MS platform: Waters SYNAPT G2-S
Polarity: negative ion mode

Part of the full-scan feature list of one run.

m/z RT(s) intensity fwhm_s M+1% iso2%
424.162 146 2.6e3 5 - -
258.133 146 2.1e3 3 - -
257.066 146 1.4e3 3 - -
628.164 146 1.3e3 5 - -
137.024 146 1.2e3 5 - -
306.100 146 1.2e3 22 - -
199.097 146 1.2e3 8 - -
313.056 146 8.2e2 9 - -
343.066 146 7.9e2 8 - -
314.104 146 7.8e2 4 - -
391.158 146 6.8e2 7 - -
272.151 146 5.6e2 5 - -
261.134 146 5.4e2 10 - -
333.120 146 3.8e2 5 - -
327.143 146 2.7e2 8 - -
180.067 147 4.7e3 4 - -
259.027 147 4.5e3 5 - -
565.115 147 2.4e3 5 - -
321.153 147 2.3e3 14 - -
289.038 147 2.2e3 15 - -
203.128 147 2.1e3 4 - -
252.088 147 1.6e3 9 - -
361.112 147 1.5e3 5 - -
269.045 147 1.3e3 8 - -
359.133 147 1.0e3 8 - -
369.082 147 6.3e2 18 - -
353.126 147 5.0e2 5 - -
179.071 147 3.2e2 7 - -
256.118 147 2.9e2 5 - -
171.103 148 3.1e3 5 - -
509.162 148 1.6e3 5 - -
276.089 148 1.4e3 5 - -
333.153 148 1.3e3 5 - -
206.082 148 1.2e3 5 - -
403.122 148 9.0e2 4 - -
229.108 148 5.8e2 11 - -
305.105 148 3.2e2 5 - -
267.086 148 2.6e2 4 - -
625.134 149 3.1e3 21 33 -
279.017 149 2.7e3 4 - -
271.165 149 2.0e3 3 - -
537.191 149 2.0e3 5 - -
389.144 149 1.9e3 6 - -
431.189 149 1.7e3 4 - -
511.050 149 1.4e3 11 39 -
281.099 149 1.0e3 4 - -
202.108 149 6.2e2 4 - -
391.122 149 5.8e2 3 - -
211.098 149 5.4e2 8 - -
419.116 149 5.3e2 8 - -
647.119 149 3.3e2 5 - -
336.071 150 4.0e3 4 - -
240.123 150 3.7e3 4 - -
170.082 150 2.8e3 7 - -
427.067 150 2.1e3 12 28 -
157.087 150 1.9e3 5 - -
228.124 150 1.5e3 4 - -
429.210 150 1.0e3 3 - -
321.057 150 8.8e2 5 - -
270.007 150 8.7e2 23 - -
287.149 150 8.6e2 11 - -
311.074 150 7.6e2 5 - -
408.089 150 6.0e2 7 - -
274.074 150 4.8e2 12 - -
272.990 150 4.4e2 19 - -
222.077 151 4.4e3 3 - -
405.210 151 3.5e3 5 - -
217.108 151 3.5e3 6 - -
290.106 151 3.0e3 4 - -
371.096 151 2.4e3 4 - -
654.177 151 1.8e3 4 - -
308.115 151 1.4e3 8 - -
513.103 151 1.3e3 6 - -
499.085 151 7.9e2 4 - -
833.280 151 6.6e2 4 - -
147.045 151 4.7e2 4 - -
459.182 151 4.6e2 13 - -
226.018 151 3.6e2 19 - -
331.174 151 3.5e2 7 - -
131.071 152 4.6e3 3 - -
885.177 152 4.3e3 4 - -
677.112 152 3.7e3 4 - -
666.083 152 3.5e3 4 - -
229.144 152 2.8e3 3 - -
371.132 152 2.1e3 7 - -
318.100 152 2.0e3 6 - -
195.102 152 1.8e3 8 - -
699.094 152 1.7e3 4 - -
260.059 152 1.5e3 5 - -
144.046 152 1.2e3 9 - -
529.065 152 1.2e3 8 - -
149.024 152 1.2e3 4 - -
537.157 152 6.9e2 6 - -
715.066 152 5.5e2 4 - -
331.100 152 4.8e2 10 - -
429.045 152 2.6e2 16 - -
127.076 153 1.7e3 6 - -
351.067 153 1.7e3 3 - -
535.105 153 1.4e3 6 27 -
399.036 153 1.4e3 12 - -
836.291 153 1.0e3 7 - -
401.145 153 1.0e3 16 - -
386.074 153 7.1e2 5 - -
289.164 153 4.7e2 15 - -
244.008 153 4.5e2 5 - -
301.128 153 3.8e2 7 - -
427.195 153 3.7e2 6 - -
124.040 154 4.1e3 4 - -
103.004 154 4.1e3 5 - -
334.131 154 1.5e3 6 - -
287.055 154 1.1e3 18 - -
190.018 154 8.7e2 26 - -
629.196 154 7.7e2 15 - -
542.125 154 6.7e2 6 - -
248.010 154 6.3e2 10 - -
330.098 154 5.1e2 16 - -
248.020 154 3.4e2 12 - -
288.089 154 3.4e2 5 - -
415.195 154 3.3e2 10 - -
446.990 156 3.2e3 10 22 26
417.138 156 2.7e3 4 - -
347.133 156 2.5e3 6 - -
367.011 156 1.9e3 19 27 -
488.021 156 1.3e3 5 - -
407.189 156 6.5e2 14 - -
373.147 156 6.1e2 19 - -
346.128 156 5.0e2 18 - -
212.064 156 4.2e2 12 - -
285.170 157 3.0e3 4 - -
294.096 157 2.4e3 4 - -
332.116 157 2.3e3 6 - -
292.121 157 2.2e3 7 - -
513.010 157 1.6e3 9 25 -
495.972 157 1.5e3 8 25 -
419.189 157 1.4e3 5 - -
669.194 157 1.1e3 9 - -
139.040 157 1.0e3 10 - -
373.112 157 9.7e2 6 - -
387.127 157 8.5e2 7 - -
462.965 157 7.6e2 9 - -
445.168 157 7.1e2 4 - -
651.114 157 5.7e2 28 - -
341.086 157 4.0e2 8 - -
335.123 158 3.6e3 4 - -
317.122 158 3.0e3 6 - -
349.149 158 2.4e3 4 - -
263.113 158 1.8e3 4 - -
337.148 158 1.4e3 4 - -
417.082 158 8.4e2 8 - -
259.060 158 5.5e2 22 - -
838.139 158 4.9e2 9 - -
528.985 158 3.9e2 6 - -
269.137 158 2.9e2 8 - -
615.191 158 2.7e2 8 - -
253.050 159 3.1e3 3 - -
461.105 159 2.3e3 6 31 -
107.050 159 2.1e3 3 - -
498.198 159 2.0e3 4 - -
183.103 159 7.4e2 4 - -
398.028 159 6.5e2 6 - -
681.124 159 6.4e2 8 - -
428.040 159 5.8e2 19 - -
674.110 159 4.5e2 8 - -
803.286 159 4.1e2 13 - -
395.093 159 3.5e2 10 - -
374.124 159 3.4e2 6 - -
331.951 159 2.8e2 15 - -
266.993 160 4.7e3 22 13 7
378.156 160 1.7e3 7 - -
264.089 160 1.5e3 4 - -
431.189 160 1.4e3 4 - -
377.179 160 1.2e3 4 - -
199.097 160 1.2e3 9 - -
343.138 160 9.9e2 9 - -
257.011 160 9.8e2 19 - -
383.131 160 8.6e2 7 - -
612.169 160 8.2e2 10 - -
225.077 160 7.7e2 8 - -
447.090 160 6.3e2 8 - -
397.148 161 4.3e3 4 - -
228.124 161 3.4e3 8 - -
245.139 161 1.1e3 5 - -
355.101 161 1.1e3 7 - -
525.156 161 1.1e3 3 - -
282.967 161 1.0e3 17 - -
283.117 161 7.2e2 6 - -
301.055 161 6.5e2 24 - -
181.086 161 5.3e2 5 - -
116.050 161 4.8e2 4 - -
463.088 161 3.5e2 12 - -
547.139 161 2.9e2 11 - -
215.092 162 3.6e3 4 11 -
241.107 162 2.9e3 4 - -
333.153 162 2.6e3 5 - -
171.102 162 1.9e3 4 - -
590.277 162 1.6e3 23 35 -
273.170 162 1.0e3 7 - -
290.106 162 8.0e2 7 - -
331.174 162 4.0e2 11 - -
461.237 162 3.8e2 23 - -
